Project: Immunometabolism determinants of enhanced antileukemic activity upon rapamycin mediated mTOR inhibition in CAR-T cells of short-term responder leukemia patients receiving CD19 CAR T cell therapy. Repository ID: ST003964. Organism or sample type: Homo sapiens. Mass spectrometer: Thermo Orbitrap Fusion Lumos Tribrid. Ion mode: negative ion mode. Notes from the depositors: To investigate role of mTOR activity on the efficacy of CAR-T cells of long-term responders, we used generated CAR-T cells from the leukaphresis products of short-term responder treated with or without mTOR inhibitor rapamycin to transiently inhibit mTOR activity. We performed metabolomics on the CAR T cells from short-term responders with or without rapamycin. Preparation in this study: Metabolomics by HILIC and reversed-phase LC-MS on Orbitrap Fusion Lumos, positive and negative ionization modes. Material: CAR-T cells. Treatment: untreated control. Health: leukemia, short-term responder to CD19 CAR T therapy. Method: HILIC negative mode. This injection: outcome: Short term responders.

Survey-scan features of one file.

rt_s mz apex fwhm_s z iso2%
213 96.960 4.8e4 39 - -
214 342.091 2.3e5 40 - -
214 337.311 4.3e4 14 - -
214 244.976 4.3e4 26 - -
215 121.030 4.6e5 15 - -
215 131.071 1.9e5 37 - -
215 132.929 6.2e4 62 - -
215 288.024 5.3e4 31 - -
215 241.072 4.6e4 27 - -
215 210.884 4.5e4 11 - -
215 183.005 4.4e4 29 - -
216 114.028 1.4e5 49 - -
216 114.921 5.6e4 6 - -
217 212.835 4.4e4 39 - -
218 158.947 7.3e4 2 - -
220 255.047 8.1e4 36 - -
220 158.946 7.7e4 11 - -
220 90.028 4.3e4 43 - -
220 208.984 4.1e4 12 - -
221 223.798 1.5e5 34 - -
221 136.863 1.2e5 89 - -
221 143.035 6.0e4 88 - -
221 114.920 4.5e4 9 - -
221 245.845 4.3e4 36 - -
222 287.979 2.5e5 77 - -
222 228.028 1.2e5 45 - -
222 315.075 4.3e4 13 - -
223 140.010 1.4e5 16 - -
224 97.004 5.3e4 16 - -
224 230.025 4.7e4 40 - -
224 417.212 4.5e4 21 - -
224 132.868 4.0e5 109 - -
224 134.865 3.0e5 92 - -
224 221.801 1.2e5 37 - -
224 247.843 4.9e4 46 - -
225 99.045 1.7e5 43 - -
225 214.833 4.9e4 49 - -
226 151.007 5.2e4 29 - -
227 182.013 6.0e4 24 - -
227 116.934 1.6e5 27 - -
227 302.078 4.4e4 25 - -
228 158.942 6.5e4 5 - -
228 125.900 2.0e5 91 - -
229 127.897 7.2e4 83 - -
229 300.132 5.6e4 20 - -
230 121.030 3.9e5 3 - -
230 88.015 5.8e4 27 - -
230 112.989 1.4e5 40 - -
230 222.002 1.4e5 46 - -
230 158.946 8.2e4 14 - -
230 303.961 4.7e4 45 - -
231 447.135 2.5e5 16 1 -
232 114.921 5.2e4 18 - -
233 249.021 1.5e5 47 - -
233 334.005 1.0e5 47 - -
233 288.010 8.1e4 25 - -
233 173.004 4.6e4 102 - -
233 328.168 4.3e4 38 - -
233 150.028 7.4e4 66 - -
233 91.055 5.0e4 43 - -
233 164.054 4.4e4 22 - -
235 246.984 4.4e4 29 - -
235 249.063 1.4e5 18 - -
235 225.796 7.5e4 49 - -
235 97.041 6.6e4 31 - -
235 315.075 4.2e4 16 - -
236 333.003 5.3e5 52 - -
236 137.095 3.3e5 34 - -
236 163.040 2.8e5 52 - -
236 351.076 1.7e5 26 - -
236 309.117 7.3e4 23 - -
236 288.024 5.0e4 8 - -
236 357.102 7.7e4 36 - -
237 163.059 1.1e5 39 - -
237 158.946 7.2e4 12 - -
237 163.941 5.0e4 95 - -
237 223.999 4.9e4 42 - -
239 246.047 4.0e5 54 1 -
239 179.997 2.1e5 15 - -
239 164.051 8.3e4 50 - -
239 122.089 4.5e4 6 - -
239 291.970 4.1e4 5 - -
240 115.040 4.3e5 5 - -
240 152.002 5.3e4 20 - -
241 112.993 4.3e4 16 - -
241 114.921 5.1e4 4 - -
241 246.984 4.1e4 6 - -
242 389.291 4.2e4 46 - -
243 316.890 7.2e4 58 - -
243 119.947 5.1e4 91 - -
244 115.040 4.8e5 43 - -
244 215.129 9.9e4 56 - -
244 80.965 6.5e4 117 - -
244 112.989 1.4e5 13 - -
244 88.015 5.7e4 4 - -
245 258.864 5.3e4 108 - -
246 140.986 4.1e5 46 - -
246 134.987 6.5e4 26 - -
247 116.934 1.3e5 12 - -
247 743.525 1.1e5 49 1 -
247 205.029 4.6e4 35 - -
248 278.185 4.4e4 30 - -
249 304.038 4.8e4 24 - -
250 204.087 1.2e5 71 - -
251 112.990 1.5e5 27 - -
251 158.947 8.3e4 19 - -
251 341.179 4.3e4 86 - -
251 121.014 4.1e4 14 - -
252 114.921 4.9e4 10 - -
252 295.085 4.1e4 44 - -
254 222.901 1.0e5 105 - -
254 122.971 7.1e4 19 - -
254 130.059 1.3e5 60 - -
254 165.056 5.4e4 117 - -
255 761.536 6.3e4 51 - -
256 204.942 1.8e5 46 - -
256 228.973 4.4e4 111 - -
257 140.986 4.4e5 22 - -
257 194.906 1.4e5 63 - -
257 287.970 6.2e4 8 - -
257 283.192 5.5e4 82 - -
257 114.920 4.9e4 5 - -
257 158.947 8.2e4 9 - -
257 162.934 6.4e4 55 - -
257 241.001 5.6e4 41 - -
258 276.932 8.4e4 49 - -
258 211.059 4.2e4 34 - -
259 288.029 4.2e4 7 - -
259 170.997 4.1e4 22 - -
260 137.991 7.0e4 59 - -
260 336.899 6.5e4 43 - -
260 114.921 4.6e4 5 - -
260 172.098 8.5e4 35 - -
260 158.946 7.6e4 11 - -
260 142.925 7.2e4 63 - -
260 281.089 6.9e4 15 - -
261 88.015 5.9e4 45 - -
261 96.960 4.3e4 19 - -
262 213.077 4.6e4 67 - -
262 300.968 1.1e5 49 - -
262 217.012 4.2e4 114 - -
263 161.936 2.4e5 64 - -
264 198.954 2.2e5 58 - -
265 229.970 9.8e4 84 - -
265 258.921 7.9e4 46 - -
265 238.913 1.9e5 60 - -
265 112.990 1.3e5 3 - -
265 256.961 9.6e4 61 - -
265 158.946 7.3e4 18 - -
265 328.168 5.0e4 63 - -
266 158.942 8.0e4 5 - -
266 104.021 7.1e4 46 - -
266 174.964 6.0e4 54 - -
266 237.917 5.3e4 60 - -
266 305.987 4.4e4 62 - -
267 120.035 4.8e4 69 - -
267 105.017 1.3e5 51 - -
267 163.018 8.7e4 35 - -
267 136.007 5.4e4 32 - -
267 325.166 4.2e4 51 - -
268 114.921 5.5e4 12 - -
268 225.150 4.2e4 31 - -
268 138.056 7.0e4 28 - -
268 302.928 5.1e4 39 - -
268 351.221 4.3e4 64 - -
269 307.947 7.4e4 53 - -
269 222.991 7.1e4 49 - -
269 164.984 5.1e4 43 - -
269 126.905 4.3e4 152 - -
270 121.032 1.3e5 64 - -
270 203.946 8.5e4 52 - -
270 257.103 4.6e4 76 - -
270 339.327 4.5e4 190 - -
270 258.975 4.2e4 37 - -
271 140.986 4.5e5 6 - -
271 138.988 2.9e5 63 - -
271 180.038 9.2e4 81 - -
272 207.953 7.1e4 90 - -
272 158.947 7.5e4 11 - -
274 116.933 1.2e5 10 - -
274 288.010 8.5e4 20 - -
274 180.042 5.0e4 85 - -
274 405.268 4.9e4 104 - -
274 135.971 1.0e5 192 - -
274 197.958 6.0e4 53 - -
274 122.089 4.3e4 4 - -
275 243.180 4.2e4 81 - -
278 116.934 1.2e5 11 - -
278 353.216 6.0e4 94 - -
279 288.029 4.5e4 2 - -
279 112.990 1.5e5 31 - -
279 128.010 1.1e5 14 - -
280 140.986 4.9e5 6 - -
282 158.947 6.5e4 8 - -
282 136.040 4.6e4 109 - -
283 112.004 5.1e4 149 - -
284 140.986 4.6e5 4 - -
284 114.921 4.7e4 23 - -
285 122.970 8.6e4 7 - -
287 140.986 4.9e5 3 - -
